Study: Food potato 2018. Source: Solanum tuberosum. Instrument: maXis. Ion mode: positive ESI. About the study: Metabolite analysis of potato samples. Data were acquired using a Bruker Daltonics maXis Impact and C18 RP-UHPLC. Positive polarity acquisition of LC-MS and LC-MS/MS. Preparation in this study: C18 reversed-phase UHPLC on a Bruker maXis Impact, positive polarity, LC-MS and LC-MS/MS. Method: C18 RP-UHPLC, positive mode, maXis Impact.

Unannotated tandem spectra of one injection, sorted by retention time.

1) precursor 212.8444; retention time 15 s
Vs > 70 %: 123.091
M 10–30 %: 108.067, 122.084
W ≤ 10 %: 94.053, 107.060, 121.076, 124.094, 136.098, 147.092, 195.113

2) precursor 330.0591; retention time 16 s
Vs > 70 %: 243.135, 313.140
S 30–70 %: 152.070, 170.081, 180.065, 239.138, 328.154
M 10–30 %: 134.059, 151.088, 312.152

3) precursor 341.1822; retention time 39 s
Vs > 70 %: 222.112
S 30–70 %: 111.044, 194.118, 204.102, 281.161, 282.134, 339.157, 339.198, 341.181
M 10–30 %: 192.102

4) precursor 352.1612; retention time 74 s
Vs > 70 %: 307.093
S 30–70 %: 146.060, 148.076, 178.050, 275.101, 336.117
M 10–30 %: 234.087, 289.085, 318.109, 352.164

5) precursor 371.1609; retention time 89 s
Vs > 70 %: 371.161
S 30–70 %: 163.039, 310.131
M 10–30 %: 224.093, 285.123, 293.128, 309.126, 311.137
W ≤ 10 %: 197.068, 225.105

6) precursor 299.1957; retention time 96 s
Vs > 70 %: 299.196
S 30–70 %: 195.151, 281.186
M 10–30 %: 175.122, 177.137, 192.102, 213.159, 220.096, 263.176
W ≤ 10 %: 191.121

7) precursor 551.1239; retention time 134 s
Vs > 70 %: 163.038
M 10–30 %: 135.046, 164.041, 429.067, 548.221, 548.254, 549.253
W ≤ 10 %: 145.028, 411.054, 532.248

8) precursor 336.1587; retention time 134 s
Vs > 70 %: 276.134
S 30–70 %: 230.129, 246.123
M 10–30 %: 146.071, 202.134, 272.139, 277.121, 300.134, 318.145, 336.163

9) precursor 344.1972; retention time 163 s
Vs > 70 %: 344.197
M 10–30 %: 265.193
W ≤ 10 %: 108.046, 134.095, 138.055, 151.123, 165.102, 175.123, 239.103, 325.212

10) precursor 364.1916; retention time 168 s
Vs > 70 %: 364.192
S 30–70 %: 111.043, 127.038, 255.145, 285.161, 345.180, 346.179, 347.160, 362.170, 362.211

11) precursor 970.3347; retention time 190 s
Vs > 70 %: 354.134
S 30–70 %: 516.187
M 10–30 %: 147.044, 293.102, 355.138, 970.335
W ≤ 10 %: 336.124, 498.177, 517.191, 808.280

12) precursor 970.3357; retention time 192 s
Vs > 70 %: 354.134
M 10–30 %: 147.044, 293.103, 336.123, 355.137, 498.177, 516.187, 970.334
W ≤ 10 %: 228.101, 517.189

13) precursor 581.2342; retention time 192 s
Vs > 70 %: 147.044
S 30–70 %: 289.140
M 10–30 %: 293.103
W ≤ 10 %: 111.044, 148.046, 213.091, 271.129, 290.142, 294.106, 579.261

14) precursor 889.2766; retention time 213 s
Vs > 70 %: 271.060
S 30–70 %: 147.044, 293.102
M 10–30 %: 272.063, 433.114, 725.208
W ≤ 10 %: 148.047, 273.073, 294.106, 887.259

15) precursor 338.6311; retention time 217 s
Vs > 70 %: 148.075, 291.133
S 30–70 %: 146.060
M 10–30 %: 147.066, 190.074, 217.133, 245.127, 292.135
W ≤ 10 %: 149.078, 208.097

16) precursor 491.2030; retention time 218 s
Vs > 70 %: 147.044
M 10–30 %: 148.046, 199.108
W ≤ 10 %: 121.028, 127.039, 163.087, 213.092, 293.102, 471.250, 488.242

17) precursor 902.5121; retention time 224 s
Vs > 70 %: 902.510
M 10–30 %: 900.497
W ≤ 10 %: 147.044, 159.087, 271.057, 293.102, 563.228, 898.481, 899.486, 900.403

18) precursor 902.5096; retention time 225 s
Vs > 70 %: 902.511
W ≤ 10 %: 147.042, 159.089, 271.061, 293.099, 377.158, 514.194, 899.484, 900.491

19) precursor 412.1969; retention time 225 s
Vs > 70 %: 353.154, 412.199
S 30–70 %: 162.086, 279.148, 307.144, 367.172, 396.329

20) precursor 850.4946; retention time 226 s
Vs > 70 %: 850.495

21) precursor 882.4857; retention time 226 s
Vs > 70 %: 882.484
S 30–70 %: 271.061
W ≤ 10 %: 147.042, 272.063, 433.113, 725.210, 866.486, 878.468, 879.459, 880.465

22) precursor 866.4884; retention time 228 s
Vs > 70 %: 866.490
W ≤ 10 %: 159.092, 249.098, 320.134, 435.163, 862.461, 863.462, 864.473

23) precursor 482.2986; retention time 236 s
Vs > 70 %: 70.067, 398.346
S 30–70 %: 399.341, 479.222, 480.231, 482.298
M 10–30 %: 112.088, 158.997, 201.001, 325.685

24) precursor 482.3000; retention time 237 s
Vs > 70 %: 70.065, 398.344
S 30–70 %: 112.087, 399.346, 482.299
M 10–30 %: 215.129, 226.088, 480.248

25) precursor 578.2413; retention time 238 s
Vs > 70 %: 576.388
M 10–30 %: 253.197
W ≤ 10 %: 127.038, 133.100, 157.102, 271.203, 398.345, 558.376, 560.391, 576.297

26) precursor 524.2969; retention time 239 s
Vs > 70 %: 398.343
S 30–70 %: 445.749
M 10–30 %: 127.039, 145.049, 147.064, 399.343, 446.250
W ≤ 10 %: 85.027, 97.027, 522.276

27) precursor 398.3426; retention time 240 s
Vs > 70 %: 398.343
M 10–30 %: 396.328

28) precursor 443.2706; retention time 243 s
Vs > 70 %: 398.342
M 10–30 %: 399.346
W ≤ 10 %: 71.050, 85.029, 127.040, 129.054, 145.050, 147.065, 279.041, 400.349

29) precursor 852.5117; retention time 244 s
Vs > 70 %: 852.512
W ≤ 10 %: 850.496

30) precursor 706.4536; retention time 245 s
Vs > 70 %: 706.453
W ≤ 10 %: 704.438

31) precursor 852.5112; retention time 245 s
Vs > 70 %: 852.512
W ≤ 10 %: 852.903, 853.003

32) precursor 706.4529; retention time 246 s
Vs > 70 %: 706.453
W ≤ 10 %: 704.436

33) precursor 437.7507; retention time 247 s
Vs > 70 %: 398.343
S 30–70 %: 399.344
M 10–30 %: 85.030, 129.055, 437.750
W ≤ 10 %: 98.095

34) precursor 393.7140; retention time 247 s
Vs > 70 %: 98.980, 209.020
S 30–70 %: 151.014

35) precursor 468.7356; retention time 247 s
Vs > 70 %: 398.342
M 10–30 %: 98.984, 111.044, 152.995, 164.994, 209.021, 227.031, 399.343
W ≤ 10 %: 83.048, 151.014

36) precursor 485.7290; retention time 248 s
Vs > 70 %: 398.343
M 10–30 %: 97.029, 98.984, 111.045, 164.996, 209.021, 265.006, 399.348
W ≤ 10 %: 412.701, 485.728

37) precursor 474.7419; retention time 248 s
Vs > 70 %: 398.343
S 30–70 %: 399.346
M 10–30 %: 98.984
W ≤ 10 %: 111.045, 145.048, 164.994, 209.022, 237.028, 243.028, 308.682

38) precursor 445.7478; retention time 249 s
Vs > 70 %: 398.343
S 30–70 %: 445.748
M 10–30 %: 399.343
W ≤ 10 %: 71.051, 85.029, 400.349

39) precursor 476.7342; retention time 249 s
Vs > 70 %: 398.342
M 10–30 %: 201.006, 219.018, 237.029, 317.684, 380.702, 381.200, 399.349
W ≤ 10 %: 98.982, 308.680

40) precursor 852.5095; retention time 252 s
Vs > 70 %: 852.510
S 30–70 %: 850.495

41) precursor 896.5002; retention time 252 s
Vs > 70 %: 896.500
W ≤ 10 %: 178.120, 410.307, 428.316, 429.315, 825.424, 892.484, 894.523

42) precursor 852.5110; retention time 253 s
Vs > 70 %: 852.510
S 30–70 %: 850.495

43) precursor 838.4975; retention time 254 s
Vs > 70 %: 838.495

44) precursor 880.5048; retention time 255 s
Vs > 70 %: 880.506
W ≤ 10 %: 129.056, 147.065, 253.197, 271.205, 706.450, 780.456, 809.431, 810.440, 878.485

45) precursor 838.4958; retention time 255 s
Vs > 70 %: 838.496
W ≤ 10 %: 836.477

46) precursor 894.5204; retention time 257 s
Vs > 70 %: 894.521
W ≤ 10 %: 892.504

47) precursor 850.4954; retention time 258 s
Vs > 70 %: 850.495
W ≤ 10 %: 848.499

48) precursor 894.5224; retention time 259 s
Vs > 70 %: 894.522
W ≤ 10 %: 892.509

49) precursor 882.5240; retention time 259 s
Vs > 70 %: 882.520
M 10–30 %: 880.499
W ≤ 10 %: 253.197, 271.064, 725.199, 866.487

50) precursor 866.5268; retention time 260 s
Vs > 70 %: 866.524
W ≤ 10 %: 864.506

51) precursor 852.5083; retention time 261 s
Vs > 70 %: 850.495
S 30–70 %: 852.509
W ≤ 10 %: 849.480

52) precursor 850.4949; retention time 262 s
Vs > 70 %: 850.495
W ≤ 10 %: 848.474

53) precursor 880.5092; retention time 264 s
Vs > 70 %: 880.506
W ≤ 10 %: 878.495

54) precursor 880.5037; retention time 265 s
Vs > 70 %: 880.503
W ≤ 10 %: 880.394

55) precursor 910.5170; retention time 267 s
Vs > 70 %: 910.516
W ≤ 10 %: 907.462, 908.474

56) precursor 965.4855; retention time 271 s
Vs > 70 %: 145.049, 163.060, 281.247, 299.258
S 30–70 %: 325.113
M 10–30 %: 127.038, 263.235, 282.251, 300.261, 317.269

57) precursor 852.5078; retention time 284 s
Vs > 70 %: 852.508
W ≤ 10 %: 850.495

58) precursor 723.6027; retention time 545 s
Vs > 70 %: 723.602

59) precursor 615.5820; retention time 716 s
Vs > 70 %: 615.581
